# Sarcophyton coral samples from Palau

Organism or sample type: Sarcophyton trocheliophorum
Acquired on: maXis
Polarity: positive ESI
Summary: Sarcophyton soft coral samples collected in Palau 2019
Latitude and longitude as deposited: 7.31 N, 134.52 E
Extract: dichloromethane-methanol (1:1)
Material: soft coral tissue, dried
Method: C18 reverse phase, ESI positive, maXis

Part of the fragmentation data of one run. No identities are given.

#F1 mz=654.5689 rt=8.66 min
# ProductMz,Height
84.993,17
109.032,3
135.089,4
144.073,5
161.073,2
176.092,3
184.866,3
231.157,2
237.209,4
257.231,3
262.240,12
295.148,3
296.246,3
338.173,3
339.190,8
339.242,10
341.197,5
350.292,2
355.182,4
371.171,3
398.328,3
516.475,13
534.487,20
544.470,3
651.421,3
652.407,4
652.549,5
654.568,100

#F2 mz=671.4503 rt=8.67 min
# ProductMz,Height
109.071,1
175.088,1
187.088,1
262.236,3
263.243,2
280.252,1
308.283,1
315.181,2
331.173,1
337.170,1
355.178,17
356.183,3
373.189,5
415.202,5
416.204,2
500.482,1
528.513,5
529.522,2
530.522,1
546.523,6
547.525,2
548.524,1
611.432,14
612.432,8
613.437,2
668.572,1
669.428,1
671.451,100

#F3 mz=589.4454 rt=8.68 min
# ProductMz,Height
127.047,22
131.058,13
147.053,13
151.087,13
167.062,20
169.076,29
171.095,20
185.075,16
185.113,20
187.089,21
189.106,14
191.085,15
195.096,31
197.074,35
203.121,15
213.108,84
214.110,13
215.086,14
231.121,41
237.146,13
253.144,17
279.159,30
297.170,57
298.175,14
315.184,100
316.187,27
333.193,23
587.546,42

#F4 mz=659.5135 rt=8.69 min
# ProductMz,Height
126.001,5
262.237,76
263.241,14
272.245,3
274.239,5
278.235,6
278.268,6
280.248,4
292.253,8
296.245,22
339.182,9
341.196,7
355.178,12
356.183,5
357.188,5
369.191,7
429.221,6
486.461,13
487.467,7
498.465,10
516.476,99
517.478,30
518.481,7
534.487,100
535.487,42
536.491,5
656.569,9
657.436,36

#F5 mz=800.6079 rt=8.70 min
# ProductMz,Height
80.911,1
86.061,1
104.075,17
105.039,1
105.078,1
132.073,8
147.097,1
163.054,1
178.085,2
184.051,6
184.868,1
284.072,1
361.268,1
472.362,1
544.365,1
545.370,1
657.424,2
658.438,1
659.423,1
797.511,1
798.524,1
798.592,1
798.645,1
800.607,100

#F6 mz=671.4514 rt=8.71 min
# ProductMz,Height
147.987,6
184.868,7
213.142,5
262.237,21
264.247,5
284.801,4
308.281,9
325.206,5
339.186,5
355.178,23
355.217,5
356.213,5
357.188,4
415.202,15
416.204,10
528.513,26
529.516,6
530.521,6
546.523,38
547.525,7
548.538,10
611.431,18
612.441,7
668.541,7
668.580,10
669.421,9
669.522,7
671.450,100

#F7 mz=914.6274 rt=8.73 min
# ProductMz,Height
81.035,10
104.075,19
179.157,18
184.050,10
245.209,10
257.210,90
258.214,22
274.239,40
275.224,38
280.249,81
281.253,12
292.250,12
376.314,29
394.323,64
395.326,19
510.390,19
536.481,22
537.477,12
554.493,100
555.494,40
556.507,15
572.502,73
573.506,37
734.558,29
735.565,13
896.617,31
897.617,14
898.621,9

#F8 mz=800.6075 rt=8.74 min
# ProductMz,Height
104.075,20
105.080,1
132.073,7
133.076,1
178.084,1
184.050,6
264.250,1
311.182,1
339.184,1
413.257,1
472.359,2
473.361,1
490.372,1
491.376,1
544.372,1
658.430,1
743.464,1
780.533,1
798.536,1
800.607,100

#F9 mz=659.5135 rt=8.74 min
# ProductMz,Height
126.002,9
184.871,4
245.209,8
262.238,91
263.239,21
274.240,6
278.236,6
296.245,25
297.250,4
341.200,8
350.293,5
355.178,8
357.195,5
369.201,6
371.175,4
429.216,5
486.462,11
487.474,4
498.457,8
516.475,97
517.480,44
518.485,6
534.487,100
535.491,50
536.492,12
639.418,6
641.501,5
657.434,50

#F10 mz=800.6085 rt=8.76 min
# ProductMz,Height
104.075,16
105.080,1
119.056,1
132.073,8
133.075,1
184.052,5
184.867,1
185.052,1
348.787,1
413.259,2
414.262,1
472.371,1
518.503,1
544.359,1
545.359,1
657.437,1
659.452,1
738.556,1
743.480,1
797.635,1
798.522,1
798.643,1
800.608,100

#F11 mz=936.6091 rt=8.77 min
# ProductMz,Height
177.074,3
184.053,3
184.867,5
333.872,3
355.184,3
389.191,3
390.018,5
451.251,4
566.550,5
567.559,4
661.235,9
873.518,4
874.554,4
879.590,11
880.596,5
881.595,3
898.614,3
933.619,4
934.600,3
934.673,3
936.608,100

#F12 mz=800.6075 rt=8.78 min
# ProductMz,Height
104.075,18
105.076,2
132.073,9
178.085,1
184.052,4
361.267,2
413.261,1
472.355,1
544.357,2
545.359,1
657.437,1
659.425,1
798.647,1
800.607,100

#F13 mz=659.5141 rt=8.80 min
# ProductMz,Height
94.034,4
126.001,4
184.865,4
262.238,74
263.244,9
264.249,4
274.238,6
278.235,6
280.251,5
292.249,6
296.247,14
297.252,4
325.203,6
339.183,4
341.198,6
350.299,4
355.180,5
369.191,4
486.465,14
487.463,4
498.466,6
516.475,96
517.477,29
534.486,100
535.492,37
536.493,8
656.580,8
657.435,14

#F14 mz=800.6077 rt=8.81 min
# ProductMz,Height
86.060,1
104.075,20
105.080,2
132.074,10
178.081,2
184.053,5
341.201,1
361.265,1
362.268,1
394.786,1
472.366,1
490.360,1
544.360,1
798.505,1
798.638,1
800.608,100

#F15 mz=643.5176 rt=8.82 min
# ProductMz,Height
95.051,7
123.086,4
245.213,4
256.251,6
262.237,57
263.242,14
264.255,22
280.250,26
281.251,5
334.303,7
339.179,6
341.201,4
357.198,5
387.169,10
498.462,7
500.480,93
501.481,37
502.493,25
503.497,10
516.473,5
518.491,100
519.490,45
520.506,26
521.511,7
522.519,10
625.507,7
640.408,6
641.432,8

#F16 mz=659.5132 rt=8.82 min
# ProductMz,Height
95.052,5
119.054,6
121.071,5
126.002,7
245.206,6
262.238,90
263.240,24
264.251,6
278.230,6
292.250,6
296.245,23
339.185,8
341.196,12
350.295,10
351.303,5
360.278,11
486.464,8
487.471,5
498.465,11
500.479,6
516.474,96
517.477,45
518.476,5
534.486,100
535.487,35
536.497,8
656.574,14
657.435,25

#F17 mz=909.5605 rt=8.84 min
# ProductMz,Height
207.978,1
313.263,1
314.271,1
347.084,1
390.026,1
518.490,1
538.524,1
653.320,3
654.315,1
659.309,1
659.362,7
660.365,3
661.371,1
747.509,1
851.571,2
892.610,1
906.778,1
907.769,1
909.560,100

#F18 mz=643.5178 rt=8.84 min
# ProductMz,Height
95.053,5
119.055,4
133.074,5
245.213,5
262.237,69
263.241,10
264.251,12
265.254,4
280.250,31
281.254,4
334.300,8
339.185,5
357.195,3
370.263,4
500.479,89
501.483,37
502.495,17
503.501,6
516.479,4
518.490,100
519.494,32
520.503,22
521.503,6
522.521,9
625.502,4
640.421,6
640.522,5
641.416,8

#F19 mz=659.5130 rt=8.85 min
# ProductMz,Height
245.210,9
246.132,6
247.116,6
262.237,85
263.240,9
264.249,6
292.248,10
296.245,28
297.172,8
297.249,6
341.199,8
343.213,6
350.295,11
355.176,8
360.281,6
363.108,5
486.463,9
498.463,10
516.474,100
517.479,40
518.486,9
534.486,99
535.489,50
536.490,6
641.503,6
656.571,14
657.433,38
659.506,10

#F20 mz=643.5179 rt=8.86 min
# ProductMz,Height
91.020,4
95.052,6
119.057,3
245.209,4
256.248,5
262.237,63
263.241,15
264.253,12
280.249,31
281.254,9
334.301,3
341.195,3
500.480,100
501.483,44
502.493,15
518.492,86
519.492,30
520.501,12
521.507,4
522.519,7
625.503,3
641.424,5

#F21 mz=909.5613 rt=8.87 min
# ProductMz,Height
104.076,2
107.053,2
161.069,1
217.108,1
259.153,2
284.798,2
339.184,2
405.123,2
445.266,1
518.488,1
595.374,2
653.319,2
659.366,7
660.359,2
661.363,2
685.478,1
687.484,2
715.472,1
727.593,1
851.561,6
852.561,4
853.569,2
906.571,1
906.782,3
907.507,1
907.579,2
907.791,3
909.560,100

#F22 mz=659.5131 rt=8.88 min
# ProductMz,Height
94.029,4
126.002,5
185.108,5
245.209,5
262.238,74
263.240,12
274.241,7
292.247,6
296.247,24
341.197,12
350.296,10
356.181,5
360.283,11
361.289,5
402.226,4
486.464,6
498.465,8
516.476,100
517.484,31
518.485,9
534.486,81
535.490,40
536.488,4
538.518,5
599.426,4
656.576,10
657.424,22
657.579,4

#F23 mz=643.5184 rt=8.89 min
# ProductMz,Height
95.053,4
126.004,4
256.248,6
262.238,68
263.240,15
264.252,8
280.249,27
281.250,4
334.299,3
500.479,100
501.481,33
502.492,15
518.490,100
519.493,37
520.502,15
522.525,6
625.509,4

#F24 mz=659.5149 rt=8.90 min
# ProductMz,Height
95.053,9
109.070,6
262.238,52
263.241,15
264.253,7
274.238,9
278.234,9
280.251,5
292.257,7
296.246,20
297.255,9
325.201,5
339.179,6
341.200,7
342.199,8
350.298,8
355.178,6
486.475,5
516.474,78
517.473,22
518.489,15
534.485,100
535.488,34
536.496,13
538.512,8
656.495,5
656.577,17
657.436,17

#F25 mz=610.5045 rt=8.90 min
# ProductMz,Height
81.035,7
84.992,8
93.034,5
109.069,4
144.079,17
147.055,4
147.091,4
149.108,5
151.122,6
157.023,7
165.148,5
175.122,7
184.866,8
193.137,13
200.930,4
257.229,4
275.244,5
281.223,4
281.283,4
295.178,24
296.183,12
339.184,4
355.180,5
357.196,4
367.288,4
607.414,7
608.663,6
610.507,100

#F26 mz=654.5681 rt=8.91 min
# ProductMz,Height
81.035,3
84.993,17
93.036,3
109.070,6
138.001,3
144.076,4
163.124,3
184.868,8
219.193,4
241.123,3
262.237,11
276.253,3
282.809,3
296.243,4
315.188,3
339.150,3
339.241,12
341.198,6
371.172,5
398.323,3
486.360,3
516.470,13
534.485,8
595.417,2
651.428,4
652.457,3
652.551,3
654.567,100

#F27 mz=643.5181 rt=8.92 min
# ProductMz,Height
95.053,4
109.069,5
245.209,4
256.248,5
262.237,68
263.239,14
264.254,6
280.250,28
281.254,4
334.299,5
500.480,89
501.483,39
502.489,10
518.491,100
519.494,36
520.500,10
522.520,4
625.508,4

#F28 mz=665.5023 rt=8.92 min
# ProductMz,Height
129.974,21
147.987,65
175.089,5
262.240,7
284.802,6
311.088,8
313.104,7
327.217,6
329.103,38
330.103,8
349.265,7
357.097,23
358.099,8
371.109,5
389.127,21
393.195,6
501.490,5
518.492,8
538.517,13
540.472,84
541.475,38
542.485,10
558.482,89
559.490,38
560.495,14
663.433,5
663.500,5
665.499,100

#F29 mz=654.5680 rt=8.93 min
# ProductMz,Height
84.993,8
90.940,3
109.068,5
136.061,2
149.109,2
153.101,2
157.074,3
184.867,8
241.124,2
253.180,2
262.239,10
284.801,4
296.246,3
338.173,3
339.176,3
339.248,8
341.200,5
347.784,3
371.174,9
403.204,2
483.244,3
498.459,3
516.476,11
534.484,14
651.523,4
652.434,2
652.568,2
654.566,100

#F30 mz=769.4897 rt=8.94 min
# ProductMz,Height
144.077,6
146.954,6
167.122,6
184.051,99
184.867,7
187.072,7
193.138,6
213.914,11
321.313,7
325.123,6
355.182,8
493.275,7
500.474,7
507.169,9
508.172,8
517.274,19
521.194,7
526.181,7
563.545,7
625.531,20
626.523,10
687.478,8
712.395,8
731.430,9
766.671,7
767.522,12
767.670,7
769.497,100

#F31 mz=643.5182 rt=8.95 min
# ProductMz,Height
95.053,3
133.073,3
245.210,4
256.247,3
262.238,67
263.241,14
280.249,23
281.254,5
334.300,4
500.479,99
501.483,39
502.487,8
518.490,100
519.494,39
520.499,8
625.505,5

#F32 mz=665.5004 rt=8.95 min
# ProductMz,Height
129.975,13
147.988,73
166.002,3
262.241,3
329.103,10
357.100,10
358.104,3
389.124,8
500.487,3
518.485,3
538.514,4
540.473,70
541.475,34
542.481,6
558.484,77
559.485,34
560.501,5
622.023,3
663.445,4
665.500,100

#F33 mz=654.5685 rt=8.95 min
# ProductMz,Height
84.992,4
119.054,3
137.070,2
184.867,4
189.108,2
219.190,2
237.200,3
262.238,5
269.155,3
283.188,4
325.207,3
339.185,4
339.240,7
340.246,2
341.196,4
353.194,3
357.190,3
367.202,3
369.200,4
371.177,7
398.324,3
429.211,2
516.473,9
534.484,10
651.411,2
651.518,3
652.506,3
654.567,100

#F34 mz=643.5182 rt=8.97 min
# ProductMz,Height
95.052,3
119.056,3
245.210,4
256.248,4
262.238,72
263.241,13
280.249,24
281.252,6
334.300,4
500.479,100
501.482,38
502.487,7
518.490,99
519.494,36
520.499,9
625.506,4

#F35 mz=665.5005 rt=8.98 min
# ProductMz,Height
129.975,16
147.987,89
538.518,5
540.474,80
541.475,25
542.481,7
558.484,100
559.487,36
560.484,5
665.501,93

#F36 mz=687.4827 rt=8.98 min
# ProductMz,Height
147.093,2
151.960,6
169.972,7
208.037,2
239.128,1
262.237,2
301.203,3
313.170,2
326.210,1
356.084,2
368.249,1
369.195,13
370.200,4
371.178,2
385.193,4
405.121,3
406.130,2
432.234,1
500.473,3
518.489,3
519.496,2
625.445,24
626.449,11
627.448,3
628.498,1
684.459,7
685.462,7
687.483,100

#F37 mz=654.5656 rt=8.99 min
# ProductMz,Height
71.049,3
81.034,3
83.051,3
84.993,26
95.051,3
135.093,3
145.078,6
159.094,4
184.052,3
208.037,6
239.218,4
257.232,4
262.236,19
339.185,4
339.244,13
340.239,3
341.199,4
353.163,3
355.175,7
379.136,3
516.474,10
534.484,12
599.391,3
636.382,3
651.400,8
651.540,3
652.402,6
654.566,100

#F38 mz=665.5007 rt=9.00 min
# ProductMz,Height
101.940,3
129.975,16
147.987,92
540.473,86
541.476,35
542.483,5
558.485,86
559.486,32
560.487,4
665.500,100

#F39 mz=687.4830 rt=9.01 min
# ProductMz,Height
133.072,1
145.078,2
151.958,3
163.086,2
169.972,16
175.086,2
187.087,2
262.237,2
313.168,1
317.192,1
331.178,2
369.196,9
370.196,2
371.202,2
373.189,1
385.180,3
432.247,2
500.477,4
518.490,5
519.500,2
625.442,12
626.449,5
627.434,2
628.469,2
684.462,5
685.409,2
685.463,8
687.484,100

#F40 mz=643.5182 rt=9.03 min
# ProductMz,Height
95.052,3
245.210,4
256.247,4
262.237,70
263.241,14
280.249,26
281.253,6
334.299,5
500.479,100
501.482,39
502.486,6
518.490,96
519.493,36
520.497,7
625.507,4

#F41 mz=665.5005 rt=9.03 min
# ProductMz,Height
101.939,4
129.975,15
147.987,97
538.523,5
540.472,84
541.476,37
542.478,7
558.484,100
559.487,43
560.492,9
647.493,4
663.467,3
665.499,91

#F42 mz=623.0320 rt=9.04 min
# ProductMz,Height
262.238,6
289.930,4
331.945,5
351.950,7
393.963,16
413.969,11
415.964,10
455.983,16
457.980,7
475.990,16
477.985,32
500.479,4
540.004,82
541.007,6
558.013,24
559.019,4
623.032,100

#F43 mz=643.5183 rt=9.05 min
# ProductMz,Height
95.052,4
119.056,3
133.073,3
245.209,4
256.247,5
262.238,71
263.241,15
280.250,26
281.253,6
334.299,5
500.479,100
501.483,40
502.488,7
518.490,98
519.493,37
520.498,7
625.507,4

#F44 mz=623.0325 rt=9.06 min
# ProductMz,Height
165.139,4
207.155,6
262.238,9
269.924,5
289.930,8
331.945,9
351.951,6
373.956,4
393.963,18
413.969,9
415.965,10
455.983,13
457.978,5
475.989,14
477.986,28
540.004,83
541.007,9
558.016,27
623.032,100

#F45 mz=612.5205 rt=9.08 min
# ProductMz,Height
83.050,1
84.994,19
95.053,2
97.067,2
109.070,1
111.049,1
111.086,1
121.072,1
135.090,2
144.075,4
149.108,1
151.121,1
153.137,1
177.140,6
195.154,9
196.155,1
239.218,3
257.232,4
258.235,1
295.175,1
297.194,25
298.199,5
355.178,2
356.178,1
356.273,2
609.410,1
610.504,3
612.519,100

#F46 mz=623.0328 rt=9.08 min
# ProductMz,Height
207.156,5
262.239,5
289.929,5
331.944,11
351.952,6
393.963,17
413.973,13
415.965,8
455.982,13
457.976,5
475.986,15
477.986,28
540.004,82
541.006,10
558.015,26
623.031,100

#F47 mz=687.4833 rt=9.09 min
# ProductMz,Height
113.062,1
137.069,1
151.958,2
169.971,15
182.875,1
262.238,1
263.240,1
280.250,1
313.253,1
325.200,1
368.247,3
369.193,4
370.201,1
371.211,5
372.209,1
431.236,3
432.249,11
433.250,2
500.475,2
518.486,2
623.464,1
625.434,1
627.460,5
628.473,2
669.456,1
684.455,3
685.463,4
687.484,100

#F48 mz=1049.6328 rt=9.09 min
# ProductMz,Height
185.108,2
315.276,1
341.197,1
369.198,2
518.494,2
687.484,9
688.478,4
751.385,1
763.521,1
769.393,1
793.397,2
909.494,1
914.639,1
1049.630,100

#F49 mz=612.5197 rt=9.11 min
# ProductMz,Height
83.050,1
84.993,19
85.997,1
95.052,2
97.068,2
107.055,1
109.070,2
111.085,1
121.072,1
123.088,1
135.089,1
144.074,5
177.141,7
195.153,8
196.160,2
239.220,5
257.233,4
258.235,1
275.247,2
297.193,25
298.196,6
355.180,1
356.184,1
356.272,2
359.207,1
609.413,1
610.503,2
612.520,100

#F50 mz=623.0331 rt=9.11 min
# ProductMz,Height
165.140,7
207.154,6
262.239,8
289.930,5
331.943,10
351.950,6
353.946,4
393.963,17
413.970,11
415.964,12
455.980,16
457.978,5
475.990,19
477.985,33
478.982,4
540.004,88
541.007,10
558.015,29
559.022,5
623.032,100

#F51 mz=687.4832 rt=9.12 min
# ProductMz,Height
93.035,1
121.072,1
129.040,1
151.958,3
153.028,2
169.973,19
184.868,2
190.882,2
223.045,2
262.234,2
287.227,1
349.112,1
362.201,1
368.245,6
369.196,3
370.202,2
371.207,2
375.207,1
377.301,2
432.247,11
433.251,5
518.494,5
625.445,5
627.444,3
628.488,2
684.450,2
685.458,5
687.483,100
